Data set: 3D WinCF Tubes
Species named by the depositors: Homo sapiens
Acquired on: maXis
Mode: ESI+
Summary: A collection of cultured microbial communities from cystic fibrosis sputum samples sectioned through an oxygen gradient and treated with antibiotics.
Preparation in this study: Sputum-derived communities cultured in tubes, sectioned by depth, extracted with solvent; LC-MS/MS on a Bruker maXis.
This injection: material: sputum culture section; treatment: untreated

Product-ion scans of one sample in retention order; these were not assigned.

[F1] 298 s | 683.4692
136.0695 12
161.0169 11
175.1235 12
176.0692 13
214.1504 11
216.0805 10
217.0752 11
353.2296 100
353.6844 10
354.2355 15
355.2458 10
371.2358 11
419.0263 14
453.3751 10

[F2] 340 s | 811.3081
184.0735 6
288.0485 5
338.6796 6
368.9637 6
407.0315 5
409.1641 5
425.0779 6
425.1372 100
426.1380 23
426.1893 5
427.1422 13
484.0161 5
522.9391 5
554.0031 5

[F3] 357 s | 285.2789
88.0716 27
106.0823 25
140.1105 10
143.0672 10
159.0100 10
161.0721 14
182.1933 14
212.2374 15
226.2531 12
236.9119 10
268.2652 10
270.2771 100
270.3338 16
278.2713 11

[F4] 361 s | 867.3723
72.9924 4
134.9979 3
399.2289 3
437.1926 10
438.2087 5
438.3025 4
453.1672 100
453.2410 12
454.1677 36
455.1677 15
458.0722 3
689.6362 4
708.7741 4
740.1257 4

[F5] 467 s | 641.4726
176.8615 2
271.7744 2
305.2415 3
321.2398 8
322.2438 2
323.2644 2
327.1252 2
340.3211 2
343.2224 100
344.2254 34
345.1952 2
345.2384 11
346.2402 2
360.2571 2

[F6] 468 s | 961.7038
89.1065 7
156.0785 7
340.1669 7
343.2198 53
344.2302 13
359.1899 7
367.2165 14
521.4595 18
659.4332 7
662.4260 11
663.4534 100
663.5242 17
664.4581 35
666.4778 8

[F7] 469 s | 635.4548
183.1178 15
236.1479 13
335.3228 13
336.2225 16
337.2075 42
339.2217 16
340.2220 19
343.2282 13
355.2152 100
373.2244 22
374.2256 14
495.4378 25
606.6814 15
635.4501 29

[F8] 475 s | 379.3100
119.8338 7
133.1131 6
136.9313 10
140.0709 7
181.0739 6
182.0850 18
183.0910 11
184.0766 12
195.0949 13
232.0785 6
236.1726 7
272.0203 7
285.1819 7
379.3107 100

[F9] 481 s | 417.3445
65.8913 12
124.9980 10
141.9994 13
165.1010 14
184.0712 14
185.0677 11
189.1628 12
205.0735 10
228.1580 10
264.2728 10
295.1910 11
340.2951 14
361.3140 10
417.3428 100

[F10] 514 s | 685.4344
95.0845 17
107.0811 17
181.0230 15
184.0748 25
197.1914 17
232.0994 16
325.2148 18
369.1842 21
496.2694 20
547.4724 74
578.7825 15
669.3244 26
682.4099 16
685.4374 100

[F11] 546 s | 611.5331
115.0857 30
209.1877 14
225.2199 10
253.1026 11
290.2123 10
325.0144 11
327.2257 100
337.2821 17
338.2719 11
341.2936 10
354.1969 11
358.2903 10
377.3508 10
611.5249 10

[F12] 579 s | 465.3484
147.9908 11
308.3370 10
326.3038 18
342.0251 12
355.3804 13
368.3475 14
377.2919 100
378.2963 45
379.3026 15
405.2859 38
406.2932 12
423.3047 26
424.2982 12
463.3385 15

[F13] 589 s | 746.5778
86.0947 5
99.0810 5
111.1154 4
184.0726 100
185.0748 10
201.0880 4
279.1248 4
283.2415 5
306.2805 7
540.0751 4
603.5369 24
605.5524 32
606.5563 11
607.5583 5

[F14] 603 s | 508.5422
98.0637 8
102.0926 11
111.1112 8
124.1081 9
162.0452 9
171.0230 8
254.2824 9
258.2773 13
283.3083 9
295.2527 8
316.7993 8
368.3957 9
492.5512 12
508.5430 100

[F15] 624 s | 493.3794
91.0541 8
147.1178 8
309.1047 20
335.3450 8
365.1674 15
366.1677 10
405.3260 100
406.3268 28
433.3196 42
434.3259 29
451.3277 19
452.3348 18
490.4962 9
493.3755 14

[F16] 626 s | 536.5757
169.8917 13
183.1692 12
244.2290 12
254.2871 12
256.2785 15
282.2859 38
283.2787 17
285.8102 15
299.3098 18
377.1776 13
378.2400 12
443.2451 12
467.1505 15
536.5815 100

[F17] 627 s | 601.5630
97.0994 11
111.0755 13
137.0731 9
159.1180 11
183.2092 9
237.0192 12
261.1250 8
365.3342 9
387.9661 10
445.0120 10
557.4761 12
596.3552 8
599.4580 15
601.5621 100

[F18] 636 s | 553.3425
147.0106 19
162.0479 18
184.8897 18
230.1476 18
255.2786 21
293.9940 19
364.1769 21
441.2179 47
497.2789 100
498.2832 44
534.5513 18
550.6247 50
551.4063 18
551.6371 20

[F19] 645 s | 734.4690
95.0826 18
107.0832 18
111.1132 20
184.0714 100
185.9884 18
218.9066 20
308.1795 20
337.2759 33
413.2086 19
598.4883 22
680.4238 24
692.4377 17
695.4525 32
734.4683 88

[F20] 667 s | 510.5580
78.0994 14
147.0142 14
254.2865 38
256.2620 25
258.2784 25
282.3146 17
285.2997 17
286.3090 15
381.3353 15
410.3965 13
458.3416 13
492.5478 19
508.5484 100
510.5633 75

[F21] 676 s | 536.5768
88.0739 5
88.0963 4
184.9195 4
254.2872 6
257.2725 5
282.2781 26
283.2864 5
284.2922 17
285.2930 7
299.3108 13
301.9308 4
533.3201 4
534.5833 5
536.5769 100

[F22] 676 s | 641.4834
139.1128 12
175.9852 11
183.2124 12
209.1881 13
210.0429 11
237.2203 10
283.2673 10
336.9781 11
341.2600 13
351.3054 14
385.2433 38
549.9373 10
639.5715 14
641.4833 100

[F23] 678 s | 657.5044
120.9651 12
147.0105 11
151.0852 13
152.0348 11
164.0163 11
176.0641 11
216.9222 10
301.2228 12
495.4296 22
586.8939 12
588.5237 12
589.5314 16
655.4902 100
657.4955 41

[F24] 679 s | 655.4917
116.0814 13
124.0883 11
177.1180 12
195.9766 12
225.1568 11
233.0244 12
351.2944 18
537.6022 12
553.3966 11
588.5287 14
590.0043 12
652.5654 25
653.6664 12
655.4950 100

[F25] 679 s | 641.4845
133.0811 14
139.0845 14
190.1241 14
201.0572 13
211.1938 14
237.2184 13
283.2651 13
363.2557 15
370.3177 16
385.2429 48
386.2450 24
386.2733 17
567.9360 14
641.4811 100

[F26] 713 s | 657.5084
116.0883 9
120.9633 10
135.1141 9
175.1479 9
260.1217 10
282.2773 10
319.2238 14
320.2183 9
352.2964 10
375.2505 10
495.4312 14
601.5145 15
655.4968 12
657.5073 100

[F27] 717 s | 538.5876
105.0669 13
230.1812 11
254.2833 17
264.2672 28
289.1577 12
299.3117 16
300.3099 17
307.1625 12
308.8126 13
355.2688 13
426.8032 17
447.7942 12
536.5725 100
538.5844 27

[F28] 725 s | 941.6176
97.0312 8
99.0408 9
144.0682 15
175.1371 8
313.2716 22
339.3002 12
340.2961 9
341.3089 8
660.5258 8
667.5383 11
772.5176 10
776.4343 10
937.4890 10
941.6103 100

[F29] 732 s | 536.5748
135.0537 17
205.2192 24
254.2812 27
255.2834 17
264.2688 20
282.2805 24
337.8580 17
394.2017 18
419.2954 17
437.2058 22
483.8996 18
520.5774 19
534.5509 20
536.5828 100

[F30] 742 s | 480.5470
128.1484 11
156.1724 11
168.0407 14
184.0707 13
187.9940 12
193.9827 15
226.9550 11
228.2655 14
254.2837 22
401.8578 13
419.2325 11
423.4639 12
464.5175 22
480.5478 100

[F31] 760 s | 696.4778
120.9655 5
383.3423 5
446.9479 5
537.4838 8
552.5223 6
560.5009 100
561.5035 26
562.5032 10
626.5793 5
652.5942 6
655.4207 5
694.6274 20
694.7526 6
694.9622 5

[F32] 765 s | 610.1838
149.0441 24
167.0538 19
221.0815 40
225.0415 20
239.0952 25
281.0496 26
285.0086 44
287.0032 17
299.0612 63
300.0646 17
344.9757 21
355.0687 100
356.0713 37
357.0711 20

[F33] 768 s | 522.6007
95.0834 4
101.0755 4
133.1003 4
252.2723 4
254.2806 4
264.2708 26
265.2693 9
270.3166 9
282.2822 7
283.2912 4
298.3509 4
506.5953 7
520.5099 4
522.6011 100
